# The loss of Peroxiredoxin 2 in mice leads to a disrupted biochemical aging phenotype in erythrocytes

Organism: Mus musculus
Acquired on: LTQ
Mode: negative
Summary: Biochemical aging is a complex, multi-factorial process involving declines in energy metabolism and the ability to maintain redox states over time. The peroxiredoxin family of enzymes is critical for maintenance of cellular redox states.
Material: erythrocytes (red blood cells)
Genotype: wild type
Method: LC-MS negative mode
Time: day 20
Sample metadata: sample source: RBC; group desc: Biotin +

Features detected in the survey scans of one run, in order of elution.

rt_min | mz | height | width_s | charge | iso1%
5.91 | 863.4 | 1.1e4 | 4 | 1 | 60
5.91 | 749.5 | 8.8e3 | 9 | - | -
5.91 | 244.2 | 8.4e3 | 8 | - | -
5.91 | 439.5 | 7.8e3 | 7 | - | -
5.91 | 370.7 | 7.1e3 | 5 | - | -
5.91 | 694.4 | 6.0e3 | 8 | - | -
5.91 | 507.6 | 5.4e3 | 5 | - | -
5.91 | 393.7 | 5.3e3 | 3 | - | -
5.91 | 287.3 | 5.3e3 | 8 | - | -
5.91 | 202.2 | 4.5e3 | 3 | - | -
5.91 | 735.2 | 3.6e3 | 5 | - | -
5.91 | 901.5 | 3.3e3 | 8 | - | -
5.91 | 428.4 | 3.1e3 | 3 | - | -
5.91 | 454.7 | 2.5e3 | 6 | - | -
5.92 | 569.9 | 1.3e4 | 6 | 1 | 35
5.92 | 373.4 | 1.1e4 | 4 | - | -
5.92 | 675.6 | 7.1e3 | 5 | - | -
5.92 | 461.4 | 6.4e3 | 8 | - | -
5.92 | 435.3 | 5.5e3 | 2 | - | -
5.92 | 235.2 | 4.5e3 | 5 | - | -
5.92 | 567.6 | 3.4e3 | 5 | - | -
5.92 | 859.4 | 1.4e4 | 6 | - | -
5.92 | 616.6 | 1.3e4 | 3 | 1 | 49
5.92 | 396.4 | 1.3e4 | 5 | - | -
5.92 | 862.9 | 1.0e4 | 6 | 1 | 80
5.92 | 750.6 | 9.2e3 | 13 | 1 | 65
5.92 | 178.2 | 9.2e3 | 2 | - | -
5.92 | 708.9 | 8.0e3 | 4 | - | -
5.92 | 191.3 | 7.2e3 | 11 | - | -
5.92 | 393.3 | 4.9e3 | 2 | - | -
5.92 | 916.4 | 4.1e3 | 2 | - | -
5.92 | 563.6 | 3.0e3 | 3 | - | -
5.92 | 422.4 | 2.4e3 | 3 | - | -
5.93 | 748.5 | 1.2e4 | 12 | - | -
5.93 | 337.4 | 1.2e4 | 3 | - | -
5.93 | 829.4 | 9.7e3 | 4 | - | -
5.93 | 889.3 | 7.8e3 | 5 | - | -
5.93 | 818.5 | 6.9e3 | 3 | - | -
5.93 | 476.4 | 6.9e3 | 3 | - | -
5.93 | 495.4 | 6.2e3 | 3 | - | -
5.93 | 268.3 | 5.9e3 | 8 | - | -
5.93 | 415.0 | 5.7e3 | 7 | - | -
5.93 | 908.1 | 5.1e3 | 2 | - | -
5.93 | 457.2 | 5.1e3 | 7 | - | -
5.93 | 745.2 | 4.7e3 | 3 | - | -
5.93 | 483.6 | 3.8e3 | 3 | - | -
5.93 | 466.5 | 3.7e3 | 7 | - | -
5.93 | 854.5 | 3.7e3 | 10 | - | -
5.93 | 771.6 | 3.3e3 | 2 | - | -
5.93 | 679.2 | 3.1e3 | 2 | - | -
5.93 | 110.2 | 2.9e3 | 3 | - | -
5.94 | 794.4 | 7.9e3 | 2 | 1 | 53
5.94 | 154.2 | 7.4e3 | 14 | - | -
5.94 | 806.5 | 6.2e3 | 11 | - | -
5.94 | 438.5 | 6.2e3 | 4 | - | -
5.94 | 890.7 | 5.4e3 | 3 | 1 | 51
5.94 | 216.3 | 5.2e3 | 4 | - | -
5.94 | 430.6 | 4.6e3 | 3 | - | -
5.94 | 797.6 | 8.1e3 | 5 | - | -
5.94 | 632.7 | 8.0e3 | 24 | 1 | 59
5.94 | 849.5 | 6.1e3 | 9 | - | -
5.94 | 218.2 | 4.4e3 | 7 | - | -
5.94 | 906.0 | 3.8e3 | 6 | - | -
5.94 | 611.2 | 2.9e3 | 4 | - | -
5.95 | 155.2 | 1.2e4 | 46 | - | -
5.95 | 460.8 | 1.1e4 | 2 | - | -
5.95 | 695.4 | 7.5e3 | 4 | - | -
5.95 | 116.2 | 7.4e3 | 18 | - | -
5.95 | 880.4 | 6.8e3 | 2 | - | -
5.95 | 723.2 | 5.7e3 | 7 | - | -
5.95 | 203.2 | 5.7e3 | 6 | - | -
5.95 | 304.3 | 5.6e3 | 3 | - | -
5.95 | 907.1 | 5.3e3 | 9 | - | -
5.95 | 246.2 | 4.8e3 | 11 | - | -
5.95 | 496.5 | 4.6e3 | 10 | - | -
5.95 | 140.3 | 4.5e3 | 17 | - | -
5.95 | 484.2 | 4.2e3 | 5 | - | -
5.95 | 642.5 | 3.2e3 | 2 | - | -
5.95 | 322.4 | 3.1e3 | 4 | - | -
5.96 | 250.3 | 1.4e4 | 7 | - | -
5.96 | 883.9 | 1.2e4 | 6 | - | -
5.96 | 693.2 | 7.1e3 | 2 | - | -
5.96 | 388.8 | 5.8e3 | 6 | - | -
5.96 | 374.1 | 5.5e3 | 4 | - | -
5.96 | 701.5 | 4.4e3 | 7 | - | -
5.96 | 781.2 | 4.3e3 | 11 | - | -
5.97 | 796.5 | 1.3e4 | 5 | - | -
5.97 | 231.1 | 1.2e4 | 7 | - | -
5.97 | 182.2 | 1.1e4 | 36 | - | -
5.97 | 341.3 | 8.4e3 | 4 | - | -
5.97 | 395.4 | 8.4e3 | 8 | - | -
5.97 | 637.6 | 5.9e3 | 6 | - | -
5.97 | 371.6 | 5.3e3 | 4 | - | -
5.97 | 850.4 | 4.2e3 | 8 | - | -
5.97 | 433.5 | 3.9e3 | 11 | - | -
5.97 | 624.8 | 3.9e3 | 3 | - | -
5.98 | 506.6 | 1.2e4 | 4 | - | -
5.98 | 368.4 | 1.1e4 | 3 | - | -
5.98 | 329.7 | 7.8e3 | 4 | - | -
5.98 | 302.3 | 6.1e3 | 2 | - | -
